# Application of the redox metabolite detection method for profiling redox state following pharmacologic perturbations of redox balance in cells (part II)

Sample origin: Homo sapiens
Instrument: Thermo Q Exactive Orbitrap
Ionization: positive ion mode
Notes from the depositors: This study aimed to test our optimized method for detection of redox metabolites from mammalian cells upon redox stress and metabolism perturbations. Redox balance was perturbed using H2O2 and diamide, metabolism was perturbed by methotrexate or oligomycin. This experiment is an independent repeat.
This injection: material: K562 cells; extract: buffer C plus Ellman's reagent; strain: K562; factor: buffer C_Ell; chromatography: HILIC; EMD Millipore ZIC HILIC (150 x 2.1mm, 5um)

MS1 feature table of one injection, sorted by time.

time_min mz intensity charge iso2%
8.55 286.139 6.4e5 - -
8.55 275.134 6.2e5 - -
8.55 393.049 4.9e5 - -
8.55 391.053 4.9e5 - -
8.55 386.145 4.7e5 - -
8.55 761.586 4.5e5 1 -
8.55 317.181 3.3e5 - -
8.55 450.047 3.2e5 - -
8.55 786.598 2.9e5 - -
8.55 707.074 2.7e5 - -
8.55 721.052 2.7e5 - -
8.55 203.065 2.7e5 - -
8.55 230.113 2.6e5 - -
8.55 389.055 2.5e5 - -
8.55 213.094 2.4e5 - -
8.55 86.096 2.3e5 - -
8.55 344.041 2.2e5 - -
8.55 788.613 2.2e5 - -
8.55 313.175 2.1e5 - -
8.55 289.040 1.9e5 - -
8.55 234.184 1.6e5 - -
8.55 414.176 1.6e5 - -
8.55 222.097 1.3e5 - -
8.55 190.071 1.3e5 - -
8.59 375.198 1.0e6 - -
8.59 230.121 6.7e5 - -
8.59 84.044 5.0e5 - -
8.59 390.104 4.7e5 - -
8.59 332.146 3.6e5 - -
8.59 304.045 2.9e5 - -
8.59 248.016 2.7e5 - -
8.59 328.113 1.7e5 - -
8.62 125.076 9.1e5 - -
8.62 112.112 8.6e5 - -
8.62 157.074 8.2e5 - -
8.62 625.737 3.4e5 - -
8.62 119.085 1.8e5 - -
8.66 178.058 9.9e5 - -
8.66 446.158 9.6e5 - -
8.66 138.066 7.3e5 - -
